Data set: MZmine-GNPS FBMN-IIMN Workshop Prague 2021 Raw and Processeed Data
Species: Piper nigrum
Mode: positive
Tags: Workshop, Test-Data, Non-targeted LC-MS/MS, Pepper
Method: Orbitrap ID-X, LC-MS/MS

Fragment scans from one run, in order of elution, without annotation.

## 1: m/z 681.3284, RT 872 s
> 86.0963 = 4
> 124.9992 = 2
> 184.0734 = 68
> 185.0771 = 10
> 350.0439 = 2
> 448.2624 = 2
> 492.2088 = 3
> 503.2430 = 42
> 504.2442 = 8
> 534.2346 = 2
> 549.2849 = 43
> 575.2614 = 11
> 576.2798 = 2
> 593.2746 = 100
> 594.2971 = 3
> 607.2870 = 8
> 622.3151 = 5
> 635.2869 = 8

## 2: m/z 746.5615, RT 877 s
> 87.0456 = 12
> 89.0544 = 14
> 89.0613 = 100
> 131.0721 = 3
> 133.0885 = 42
> 177.1143 = 3
> 184.0761 = 2
> 651.0029 = 2

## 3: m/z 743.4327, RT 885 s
> 93.0709 = 6
> 95.0865 = 10
> 105.0707 = 4
> 147.1182 = 4
> 158.9643 = 3
> 161.1346 = 4
> 185.0437 = 3
> 195.0043 = 5
> 235.2048 = 4
> 243.0880 = 5
> 247.1339 = 9
> 281.1789 = 4
> 335.2596 = 7
> 465.2163 = 100
> 519.3011 = 72
> 565.9346 = 3
> 581.3851 = 5

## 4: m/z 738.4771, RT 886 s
> 83.0498 = 8
> 83.0862 = 8
> 91.0553 = 43
> 93.0709 = 87
> 95.0502 = 14
> 95.0866 = 49
> 97.1022 = 6
> 105.0711 = 36
> 107.0502 = 7
> 107.0867 = 38
> 109.0658 = 6
> 109.1025 = 18
> 117.0710 = 8
> 119.0870 = 23
> 121.1027 = 24
> 123.0817 = 9
> 123.1180 = 7
> 129.0711 = 16
> 131.0871 = 9
> 133.1028 = 21
> 135.1186 = 22
> 143.0869 = 8
> 145.1031 = 21
> 147.1188 = 72
> 149.1338 = 8
> 159.1181 = 8
> 161.1346 = 28
> 163.1501 = 6
> 171.1193 = 47
> 173.1339 = 6
> 189.1301 = 19
> 207.1409 = 37
> 261.2248 = 13
> 281.1794 = 56
> 335.2627 = 100
> 541.3970 = 34

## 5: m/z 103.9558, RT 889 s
> 58.0649 = 36
> 60.0805 = 100
> 60.9575 = 14
> 62.9287 = 91

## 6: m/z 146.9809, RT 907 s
> 64.9269 = 100
> 79.0539 = 3
> 105.9534 = 17
> 123.9640 = 10

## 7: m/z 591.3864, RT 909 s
> 487.2507 = 32
> 531.2401 = 100
> 532.2466 = 37

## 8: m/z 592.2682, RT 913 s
> 459.2178 = 100
> 460.2248 = 26
> 461.2337 = 9
> 473.2331 = 3
> 487.2464 = 3
> 491.2437 = 8
> 492.2514 = 7
> 504.2468 = 6
> 505.2271 = 6
> 517.2233 = 7
> 519.2390 = 18
> 520.2480 = 2
> 532.2451 = 9
> 533.2543 = 81
> 549.2487 = 3
> 560.2415 = 4
> 577.2450 = 8
> 592.2679 = 22

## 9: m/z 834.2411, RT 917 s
> 91.0571 = 35
> 96.9914 = 6
> 114.0729 = 13
> 149.0451 = 37
> 167.0555 = 64
> 168.0563 = 11
> 169.0517 = 11
> 172.8858 = 9
> 221.0848 = 13
> 225.0427 = 38
> 226.0443 = 10
> 239.0951 = 84
> 240.0952 = 30
> 241.0920 = 17
> 268.9773 = 17
> 270.9735 = 13
> 285.0104 = 72
> 286.0115 = 26
> 287.0080 = 26
> 299.0622 = 100
> 300.0629 = 40
> 301.0598 = 54
> 344.9777 = 21
> 346.9733 = 12
> 355.0696 = 63
> 356.0692 = 12
> 357.0669 = 40
> 359.0304 = 44
> 360.0272 = 23
> 361.0275 = 32
> 815.2239 = 11

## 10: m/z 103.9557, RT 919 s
> 58.0649 = 47
> 60.0805 = 100
> 60.9570 = 4
> 62.9287 = 54

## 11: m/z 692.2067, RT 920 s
> 89.0603 = 4
> 149.0064 = 4
> 417.6752 = 4
> 457.1771 = 4
> 475.1467 = 14
> 476.1479 = 54
> 502.1305 = 8
> 503.1356 = 17
> 504.1433 = 45
> 530.1263 = 10
> 531.1185 = 100
> 532.1372 = 14
> 543.1194 = 5
> 544.1392 = 24
> 558.1571 = 5
> 604.1918 = 14
> 617.1623 = 5
> 631.1901 = 4
> 632.1901 = 87

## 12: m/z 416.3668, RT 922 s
> 122.0725 = 2
> 150.0675 = 25
> 151.0752 = 100
> 152.0829 = 10
> 164.0831 = 5
> 177.0911 = 3
> 191.1065 = 23
> 416.3640 = 3

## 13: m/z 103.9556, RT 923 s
> 58.0649 = 28
> 59.0728 = 6
> 60.0805 = 100
> 62.9287 = 43

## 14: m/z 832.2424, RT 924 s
> 91.0569 = 21
> 91.0625 = 4
> 114.0730 = 7
> 149.0445 = 64
> 150.0050 = 3
> 167.0550 = 24
> 221.0844 = 51
> 225.0427 = 32
> 227.0222 = 9
> 239.0949 = 45
> 268.9782 = 26
> 281.0510 = 42
> 283.0305 = 5
> 285.0097 = 74
> 299.0617 = 100
> 303.0195 = 7
> 324.9859 = 8
> 326.9713 = 5
> 341.0172 = 14
> 344.9758 = 37
> 355.0694 = 74
> 359.0277 = 55
> 373.0765 = 4
> 400.9799 = 6
> 415.0366 = 12
> 418.9948 = 19

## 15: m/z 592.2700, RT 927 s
> 317.3839 = 5
> 418.7489 = 5
> 459.2188 = 100
> 460.2281 = 17
> 461.2335 = 6
> 491.2405 = 5
> 492.2539 = 9
> 517.2242 = 8
> 519.2377 = 17
> 532.2452 = 11
> 533.2546 = 85
> 566.3979 = 5
> 577.2454 = 7
> 592.2683 = 21

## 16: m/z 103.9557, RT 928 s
> 58.0649 = 25
> 59.0727 = 4
> 60.0805 = 100
> 62.9288 = 33

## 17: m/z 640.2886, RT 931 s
> 89.0592 = 4
> 120.0231 = 5
> 147.9648 = 4
> 283.2641 = 19
> 299.0523 = 5
> 409.2015 = 6
> 423.2174 = 100
> 424.2265 = 7
> 437.1894 = 7
> 449.1981 = 8
> 451.2106 = 9
> 452.2220 = 7
> 463.2103 = 5
> 481.2239 = 14
> 495.2367 = 14
> 497.2187 = 6
> 509.2527 = 7
> 522.2223 = 5
> 523.2689 = 13
> 524.2737 = 4
> 537.2484 = 73
> 553.2801 = 18
> 565.2536 = 9
> 597.2711 = 20

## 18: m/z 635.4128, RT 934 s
> 447.2164 = 3
> 474.2016 = 7
> 475.2119 = 10
> 487.2129 = 2
> 501.2241 = 3
> 534.2210 = 4
> 547.2621 = 11
> 561.2474 = 4
> 575.2645 = 100
> 576.2672 = 7
> 589.2410 = 2
> 607.2910 = 4

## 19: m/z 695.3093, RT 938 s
> 425.1379 = 3
> 442.1797 = 5
> 447.2182 = 3
> 461.1996 = 2
> 462.2411 = 10
> 479.2129 = 7
> 489.1876 = 2
> 501.1912 = 5
> 502.1967 = 4
> 505.1891 = 3
> 507.2391 = 50
> 515.2074 = 10
> 516.2157 = 8
> 517.2229 = 11
> 521.2509 = 2
> 534.2653 = 2
> 535.2706 = 14
> 547.2365 = 3
> 551.2593 = 3
> 561.2443 = 7
> 562.2568 = 5
> 563.2660 = 3
> 579.2670 = 30
> 580.2855 = 7
> 589.2446 = 26
> 590.2516 = 8
> 593.2747 = 21
> 606.2480 = 17
> 607.2865 = 16
> 608.2982 = 100
> 617.2721 = 4
> 621.2681 = 5
> 635.2856 = 29
> 649.2627 = 8
> 667.3156 = 3

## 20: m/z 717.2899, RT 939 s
> 87.0450 = 13
> 89.0607 = 100
> 90.0635 = 12
> 95.0864 = 9
> 109.1025 = 7
> 130.8806 = 5
> 133.0875 = 37
> 134.0910 = 9
> 177.1139 = 7
> 396.9488 = 5
> 454.4843 = 6
> 508.2122 = 5
> 557.2601 = 14
> 601.2529 = 18
> 607.2944 = 7
> 612.2396 = 12
> 628.2366 = 11
> 629.2854 = 24
> 630.2908 = 44

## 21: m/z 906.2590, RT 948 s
> 104.1066 = 4
> 114.0727 = 5
> 149.0445 = 54
> 167.0555 = 20
> 221.0843 = 45
> 225.0431 = 47
> 227.0223 = 9
> 239.0947 = 40
> 264.2607 = 5
> 268.9783 = 18
> 281.0523 = 29
> 283.0310 = 5
> 285.0099 = 53
> 299.0619 = 61
> 305.9805 = 9
> 324.9860 = 7
> 334.7079 = 6
> 341.0169 = 34
> 344.9771 = 22
> 355.0700 = 37
> 359.0279 = 100
> 373.0790 = 5
> 400.9884 = 9
> 418.9951 = 19
> 441.4840 = 5

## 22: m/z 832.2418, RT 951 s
> 91.0568 = 27
> 114.0728 = 7
> 149.0444 = 57
> 167.0550 = 26
> 221.0844 = 53
> 225.0428 = 31
> 227.0219 = 9
> 239.0693 = 4
> 239.0948 = 50
> 268.9780 = 18
> 281.0515 = 44
> 283.0312 = 6
> 285.0097 = 81
> 299.0617 = 100
> 303.0206 = 3
> 324.9876 = 5
> 326.9674 = 3
> 341.0176 = 18
> 342.9953 = 3
> 344.9755 = 31
> 355.0694 = 67
> 359.0277 = 48
> 400.9842 = 5
> 415.0357 = 12
> 418.9956 = 17
> 460.9520 = 3
> 587.0275 = 3

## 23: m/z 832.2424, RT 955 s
> 91.0572 = 31
> 114.0730 = 8
> 147.1681 = 3
> 149.0447 = 73
> 167.0552 = 29
> 221.0842 = 62
> 225.0431 = 45
> 227.0231 = 11
> 239.0950 = 54
> 252.0075 = 3
> 254.0153 = 3
> 266.9992 = 5
> 268.9782 = 27
> 281.0515 = 52
> 283.0295 = 8
> 285.0097 = 84
> 299.0617 = 100
> 303.0206 = 7
> 324.9875 = 6
> 326.9672 = 5
> 339.0396 = 3
> 341.0174 = 16
> 344.9755 = 40
> 355.0692 = 84
> 359.0279 = 57
> 373.0780 = 5
> 400.9840 = 8
> 415.0349 = 12
> 418.9944 = 27
> 460.9495 = 6

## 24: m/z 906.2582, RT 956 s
> 104.1072 = 3
> 114.0738 = 6
> 149.0218 = 3
> 149.0457 = 57
> 167.0564 = 23
> 198.0506 = 3
> 221.0859 = 42
> 221.1060 = 4
> 225.0446 = 43
> 227.0235 = 10
> 239.0964 = 37
> 268.9801 = 19
> 281.0529 = 25
> 285.0121 = 53
> 299.0638 = 61
> 303.0241 = 6
> 305.9817 = 9
> 324.9887 = 10
> 341.0197 = 40
> 342.9964 = 9
> 344.9783 = 21
> 355.0716 = 40
> 359.0307 = 100
> 400.9874 = 10
> 415.0379 = 6
> 418.9982 = 20

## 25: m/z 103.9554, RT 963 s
> 58.0650 = 27
> 59.0727 = 9
> 60.0805 = 100
> 62.9288 = 39

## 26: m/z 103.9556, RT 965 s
> 58.0649 = 26
> 59.0726 = 4
> 60.0805 = 100
> 62.9288 = 30

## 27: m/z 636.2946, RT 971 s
> 89.0594 = 3
> 136.9359 = 3
> 355.7944 = 3
> 420.2311 = 24
> 422.8566 = 3
> 433.2383 = 5
> 447.2175 = 4
> 448.2614 = 8
> 449.2300 = 6
> 452.2196 = 7
> 459.2201 = 3
> 460.2254 = 6
> 462.2049 = 6
> 463.1442 = 2
> 474.2405 = 10
> 475.2124 = 57
> 476.2197 = 14
> 477.2296 = 25
> 487.2084 = 4
> 488.2212 = 3
> 489.2249 = 3
> 492.2505 = 8
> 499.2090 = 3
> 501.2280 = 3
> 502.2362 = 20
> 503.2434 = 71
> 517.2169 = 4
> 521.2194 = 14
> 535.2356 = 8
> 536.2427 = 6
> 539.0822 = 3
> 548.2742 = 3
> 549.2852 = 100
> 563.2720 = 3
> 576.2722 = 8
> 577.2795 = 35

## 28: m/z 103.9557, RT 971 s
> 58.0648 = 24
> 59.0726 = 8
> 60.0805 = 100
> 62.9287 = 22

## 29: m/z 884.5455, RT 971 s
> 473.1969 = 23
> 474.2050 = 18
> 475.2101 = 5
> 500.2231 = 5
> 505.2178 = 3
> 506.2323 = 8
> 517.2227 = 14
> 519.1992 = 3
> 529.2169 = 4
> 530.2313 = 7
> 533.2178 = 40
> 534.2275 = 6
> 545.2173 = 100
> 546.2253 = 9
> 547.2331 = 65
> 562.2530 = 3
> 573.2078 = 4
> 574.2200 = 7
> 591.2247 = 5
> 605.2383 = 53
> 605.3497 = 2
> 606.2473 = 32
> 850.2767 = 2

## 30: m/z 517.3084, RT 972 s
> 171.0204 = 19
> 199.0152 = 13
> 255.0772 = 11
> 265.0628 = 5
> 293.0574 = 49
> 321.1257 = 5
> 333.2599 = 5
> 349.1193 = 100
> 384.0986 = 4
> 387.4331 = 4
> 405.1829 = 70

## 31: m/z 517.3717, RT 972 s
> 72.1047 = 3
> 159.0827 = 4
> 171.0206 = 16
> 199.0150 = 13
> 211.1267 = 3
> 227.0840 = 6
> 255.0786 = 16
> 265.0630 = 4
> 293.0578 = 49
> 349.1195 = 100
> 349.1663 = 7
> 377.1885 = 4
> 405.1823 = 89
> 517.3693 = 49

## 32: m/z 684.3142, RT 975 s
> 96.9118 = 5
> 265.0487 = 6
> 359.0289 = 8
> 423.2140 = 11
> 437.2339 = 10
> 439.3510 = 7
> 461.2395 = 12
> 477.2267 = 20
> 478.2361 = 11
> 479.2415 = 12
> 507.2730 = 26
> 509.2555 = 11
> 522.2601 = 24
> 523.2664 = 32
> 524.2776 = 58
> 535.2675 = 15
> 551.2644 = 100
> 552.2701 = 9
> 553.2399 = 14
> 565.2800 = 7
> 568.2706 = 11
> 597.3089 = 9
> 611.2865 = 16

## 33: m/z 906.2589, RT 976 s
> 149.0446 = 100
> 150.0450 = 14
> 167.0553 = 38
> 221.0846 = 75
> 222.0856 = 19
> 223.0825 = 17
> 225.0432 = 84
> 226.0436 = 13
> 227.0216 = 17
> 239.0953 = 64
> 241.0924 = 12
> 268.9786 = 23
> 281.0517 = 33
> 282.0519 = 16
> 285.0103 = 67
> 286.0103 = 24
> 287.0099 = 24
> 299.0618 = 77
> 300.0632 = 20
> 301.0608 = 26
> 324.9857 = 11
> 341.0184 = 32
> 342.0177 = 18
> 343.0132 = 17
> 344.9767 = 27
> 346.9744 = 12
> 355.0695 = 48
> 356.0679 = 18
> 357.0681 = 26
> 359.0281 = 99
> 360.0282 = 48
> 361.0257 = 56
> 418.9937 = 23
> 420.9917 = 13
> 553.2183 = 12
> 554.2242 = 26

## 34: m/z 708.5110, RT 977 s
> 89.0608 = 5
> 133.0878 = 4
> 383.1471 = 6
> 439.2106 = 30
> 495.1500 = 2
> 495.2737 = 100
> 551.3376 = 35
> 607.3991 = 6
> 708.5056 = 10

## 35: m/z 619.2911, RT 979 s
> 398.8645 = 5
> 473.2349 = 9
> 487.2495 = 11
> 488.2618 = 8
> 531.2494 = 7
> 559.2742 = 51
> 560.2784 = 18
> 587.2693 = 7
> 591.2642 = 23
> 619.2966 = 100

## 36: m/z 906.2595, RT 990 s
> 114.0734 = 4
> 149.0449 = 53
> 167.0556 = 22
> 209.0108 = 4
> 221.0846 = 46
> 223.0653 = 2
> 225.0432 = 44
> 227.0220 = 10
> 239.0953 = 40
> 268.9786 = 13
> 281.0516 = 25
> 283.0301 = 5
> 285.0100 = 50
> 299.0617 = 63
> 303.0211 = 5
> 324.9865 = 10
> 341.0175 = 31
> 342.9963 = 6
> 344.9758 = 19
> 355.0693 = 42
> 359.0277 = 100
> 373.0814 = 2
> 400.9839 = 6
> 415.0361 = 6
> 418.9941 = 14
> 429.0906 = 3

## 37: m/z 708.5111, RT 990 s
> 89.0607 = 22
> 133.0877 = 13
> 383.1473 = 5
> 439.2100 = 27
> 495.1885 = 4
> 495.2731 = 100
> 551.3370 = 34
> 607.4013 = 6
> 708.5059 = 10

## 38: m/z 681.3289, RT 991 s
> 88.9908 = 2
> 126.8530 = 2
> 240.0512 = 3
> 439.2023 = 5
> 440.2055 = 6
> 448.2599 = 4
> 493.2594 = 23
> 495.2648 = 13
> 496.2686 = 28
> 500.2948 = 2
> 502.2292 = 3
> 521.2891 = 14
> 547.2700 = 4
> 548.2796 = 6
> 551.3262 = 4
> 552.3314 = 12
> 565.2802 = 23
> 566.2850 = 13
> 575.2638 = 10
> 576.2766 = 3
> 579.2957 = 15
> 593.3083 = 12
> 594.3171 = 100
> 621.3057 = 4
> 635.2842 = 3

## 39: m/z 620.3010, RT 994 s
> 459.2204 = 100
> 460.2291 = 11
> 461.2364 = 9
> 473.2361 = 4
> 487.2187 = 8
> 488.2587 = 3
> 491.2472 = 3
> 501.2318 = 3
> 519.2432 = 58
> 533.2624 = 4
> 545.2576 = 6
> 560.2808 = 10
> 561.2892 = 76
> 577.2794 = 3
> 588.2766 = 14
> 590.2557 = 2
> 605.2797 = 9
> 620.3027 = 16

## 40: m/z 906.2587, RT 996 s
> 114.0729 = 8
> 149.0444 = 71
> 150.0449 = 12
> 167.0551 = 29
> 168.0554 = 6
> 221.0843 = 67
> 222.0851 = 20
> 225.0427 = 61
> 226.0433 = 15
> 227.0218 = 14
> 239.0946 = 47
> 240.0950 = 11
> 268.9792 = 13
> 269.9781 = 6
> 281.0515 = 31
> 282.0518 = 16
> 283.0323 = 6
> 285.0099 = 56
> 286.0101 = 22
> 299.0616 = 71
> 300.0623 = 28
> 324.9860 = 8
> 325.9882 = 6
> 341.0178 = 34
> 342.0182 = 21
> 343.9973 = 5
> 344.9772 = 14
> 345.9757 = 13
> 355.0694 = 45
> 356.0697 = 28
> 359.0279 = 100
> 360.0280 = 59
> 400.9847 = 8
> 418.9943 = 13
> 419.9976 = 11
> 429.0885 = 5
